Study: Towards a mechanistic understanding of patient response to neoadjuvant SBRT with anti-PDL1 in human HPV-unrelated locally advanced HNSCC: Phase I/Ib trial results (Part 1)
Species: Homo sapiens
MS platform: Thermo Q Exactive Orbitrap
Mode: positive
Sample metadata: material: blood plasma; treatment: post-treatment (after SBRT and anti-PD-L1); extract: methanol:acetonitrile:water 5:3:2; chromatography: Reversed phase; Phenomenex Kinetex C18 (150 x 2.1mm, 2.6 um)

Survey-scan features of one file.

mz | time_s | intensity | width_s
322.077 | 120 | 4.0e4 | 3
249.148 | 120 | 3.9e4 | 4
320.206 | 120 | 3.7e4 | 2
342.779 | 120 | 3.7e4 | 4
470.332 | 120 | 3.6e4 | 2
141.127 | 120 | 3.6e4 | 5
165.091 | 120 | 3.3e4 | 2
120.081 | 120 | 2.8e4 | 2
156.138 | 120 | 2.0e5 | 3
307.028 | 120 | 1.8e5 | 4
302.214 | 120 | 1.7e5 | 4
277.128 | 120 | 1.2e5 | 3
332.251 | 120 | 1.1e5 | 3
322.185 | 120 | 8.4e4 | 3
227.200 | 120 | 7.4e4 | 6
163.112 | 120 | 7.2e4 | 4
99.081 | 120 | 7.0e4 | 7
483.060 | 120 | 6.3e4 | 4
796.582 | 120 | 6.3e4 | 6
525.333 | 120 | 5.9e4 | 3
345.190 | 120 | 5.8e4 | 3
502.084 | 120 | 5.4e4 | 3
327.216 | 120 | 5.2e4 | 5
143.107 | 120 | 5.1e4 | 7
426.261 | 120 | 4.4e4 | 2
185.117 | 120 | 4.3e4 | 3
299.258 | 120 | 3.9e4 | 3
764.597 | 120 | 3.9e4 | 3
223.096 | 121 | 2.8e4 | 3
131.053 | 121 | 2.8e4 | 4
749.587 | 121 | 3.2e5 | 8
344.279 | 121 | 2.2e5 | 3
763.594 | 121 | 1.9e5 | 10
733.556 | 121 | 1.7e5 | 10
353.229 | 121 | 1.5e5 | 3
254.247 | 121 | 1.4e5 | 3
105.043 | 121 | 1.4e5 | 14
181.122 | 121 | 9.6e4 | 3
85.068 | 121 | 8.1e4 | 2
500.087 | 121 | 7.8e4 | 3
403.232 | 121 | 7.4e4 | 3
376.305 | 121 | 6.7e4 | 2
420.258 | 121 | 6.0e4 | 4
792.589 | 121 | 5.0e4 | 6
85.062 | 121 | 4.9e4 | 5
88.113 | 121 | 4.9e4 | 2
199.169 | 121 | 4.4e4 | 4
742.573 | 121 | 4.4e4 | 4
270.206 | 121 | 4.2e4 | 2
197.165 | 121 | 4.2e4 | 5
245.138 | 121 | 4.1e4 | 2
190.050 | 121 | 3.9e4 | 2
352.792 | 121 | 3.8e4 | 3
747.572 | 121 | 3.5e4 | 5
109.023 | 121 | 3.4e4 | 3
153.066 | 121 | 3.4e4 | 2
599.266 | 121 | 3.2e4 | 2
769.556 | 121 | 3.2e4 | 3
223.109 | 121 | 2.8e4 | 2
465.127 | 121 | 2.7e4 | 4
518.321 | 121 | 3.6e5 | 5
547.274 | 121 | 3.3e5 | 4
368.279 | 121 | 2.4e5 | 4
230.248 | 121 | 1.7e5 | 3
800.614 | 121 | 1.7e5 | 8
454.292 | 121 | 1.5e5 | 5
485.214 | 121 | 9.7e4 | 2
730.538 | 121 | 8.5e4 | 10
83.486 | 121 | 8.4e4 | 1
503.296 | 121 | 7.8e4 | 3
706.537 | 121 | 7.0e4 | 8
812.614 | 121 | 6.9e4 | 4
746.604 | 121 | 6.2e4 | 6
356.279 | 121 | 5.4e4 | 3
277.216 | 121 | 4.9e4 | 3
768.585 | 121 | 4.6e4 | 7
506.360 | 121 | 4.6e4 | 4
800.578 | 121 | 3.5e4 | 2
423.288 | 121 | 3.5e4 | 2
157.122 | 121 | 3.5e4 | 4
102.075 | 121 | 3.0e4 | 4
115.076 | 121 | 2.8e4 | 3
805.553 | 121 | 2.8e4 | 3
112.051 | 121 | 2.6e4 | 2
627.298 | 122 | 1.9e5 | 3
569.256 | 122 | 1.6e5 | 4
85.077 | 122 | 6.6e4 | 2
163.075 | 122 | 5.1e4 | 3
624.348 | 122 | 4.3e4 | 3
529.264 | 122 | 4.1e4 | 3
499.250 | 122 | 3.7e4 | 3
83.487 | 122 | 1.0e5 | 3
186.099 | 122 | 9.0e4 | 3
134.060 | 123 | 1.2e4 | 5
597.287 | 123 | 2.9e5 | 2
736.575 | 123 | 1.2e5 | 11
191.164 | 123 | 8.8e4 | 3
804.550 | 123 | 6.5e4 | 2
213.146 | 123 | 5.7e4 | 1
256.154 | 123 | 4.8e4 | 2
750.389 | 123 | 4.6e4 | 1
605.316 | 123 | 4.0e4 | 2
224.067 | 123 | 3.5e4 | 4
156.042 | 123 | 3.4e4 | 3
108.081 | 123 | 2.9e4 | 3
795.607 | 123 | 2.7e4 | 2
484.092 | 123 | 2.7e4 | 2
207.033 | 123 | 2.6e4 | 3
344.289 | 123 | 2.6e4 | 2
557.296 | 123 | 2.4e4 | 2
613.261 | 123 | 2.4e4 | 2
769.591 | 123 | 2.4e4 | 3
717.589 | 123 | 2.1e4 | 2
702.212 | 123 | 1.9e4 | 3
142.086 | 123 | 1.8e4 | 3
89.060 | 123 | 1.8e4 | 3
81.071 | 123 | 1.8e4 | 2
796.523 | 123 | 1.8e4 | 2
743.577 | 123 | 1.7e4 | 2
279.093 | 123 | 3.4e5 | 2
269.258 | 123 | 2.5e5 | 2
232.154 | 123 | 2.4e5 | 1
623.346 | 123 | 1.8e5 | 3
587.306 | 123 | 1.7e5 | 1
224.062 | 123 | 1.4e5 | 3
216.131 | 123 | 1.4e5 | 2
620.363 | 123 | 1.3e5 | 3
478.291 | 123 | 1.2e5 | 2
264.090 | 123 | 1.2e5 | 2
205.143 | 123 | 1.1e5 | 1
319.226 | 123 | 1.1e5 | 3
512.285 | 123 | 1.0e5 | 3
268.263 | 123 | 8.6e4 | 2
237.109 | 123 | 8.5e4 | 1
87.045 | 123 | 8.1e4 | 1
360.253 | 123 | 7.4e4 | 3
109.065 | 123 | 6.4e4 | 2
790.618 | 123 | 5.8e4 | 5
301.216 | 123 | 5.8e4 | 3
628.301 | 123 | 5.6e4 | 3
302.305 | 123 | 5.4e4 | 1
177.164 | 123 | 4.7e4 | 1
227.125 | 123 | 4.2e4 | 1
833.587 | 123 | 4.0e4 | 2
283.238 | 123 | 4.0e4 | 3
836.607 | 123 | 3.7e4 | 5
195.174 | 123 | 3.7e4 | 2
394.295 | 123 | 3.6e4 | 3
115.112 | 123 | 3.2e4 | 2
330.246 | 123 | 3.1e4 | 2
275.065 | 123 | 3.1e4 | 3
192.138 | 123 | 2.8e4 | 2
253.084 | 123 | 2.6e4 | 2
814.628 | 123 | 2.6e4 | 2
207.138 | 123 | 2.2e4 | 3
222.170 | 123 | 1.9e4 | 2
341.250 | 123 | 1.8e4 | 3
726.559 | 123 | 1.8e4 | 1
828.549 | 123 | 1.8e4 | 2
755.345 | 123 | 1.7e4 | 2
673.527 | 123 | 1.6e4 | 3
110.522 | 125 | 8.1e3 | 4
650.374 | 125 | 3.4e5 | 4
390.212 | 125 | 3.0e5 | 3
373.185 | 125 | 1.9e5 | 3
655.329 | 125 | 1.2e5 | 3
678.405 | 125 | 9.7e4 | 5
633.347 | 125 | 4.9e4 | 3
615.337 | 125 | 4.8e4 | 3
311.185 | 125 | 2.8e4 | 2
671.303 | 125 | 2.7e4 | 2
783.376 | 125 | 2.2e4 | 2
808.430 | 125 | 1.5e4 | 2
270.315 | 125 | 1.4e4 | 2
177.091 | 125 | 1.4e4 | 3
450.321 | 125 | 1.2e4 | 2
225.148 | 125 | 1.1e4 | 3
550.358 | 125 | 1.0e4 | 3
794.567 | 125 | 9.9e3 | 3
255.206 | 125 | 8.6e3 | 3
287.149 | 125 | 8.1e3 | 4
802.622 | 125 | 7.9e3 | 3
418.243 | 126 | 1.4e5 | 2
778.421 | 126 | 7.2e4 | 2
395.167 | 126 | 5.9e4 | 3
329.005 | 126 | 4.9e4 | 2
327.008 | 126 | 4.6e4 | 3
282.279 | 126 | 2.1e4 | 6
761.394 | 126 | 2.1e4 | 2
170.154 | 126 | 1.8e4 | 3
331.002 | 126 | 1.7e4 | 1
411.141 | 126 | 1.7e4 | 2
462.306 | 126 | 1.6e4 | 3
830.565 | 126 | 1.5e4 | 3
350.071 | 126 | 1.1e4 | 2
226.180 | 126 | 8.8e3 | 3
387.193 | 126 | 2.9e4 | 3
305.222 | 126 | 2.7e4 | 3
396.311 | 126 | 1.0e4 | 3
506.296 | 126 | 8.8e3 | 3
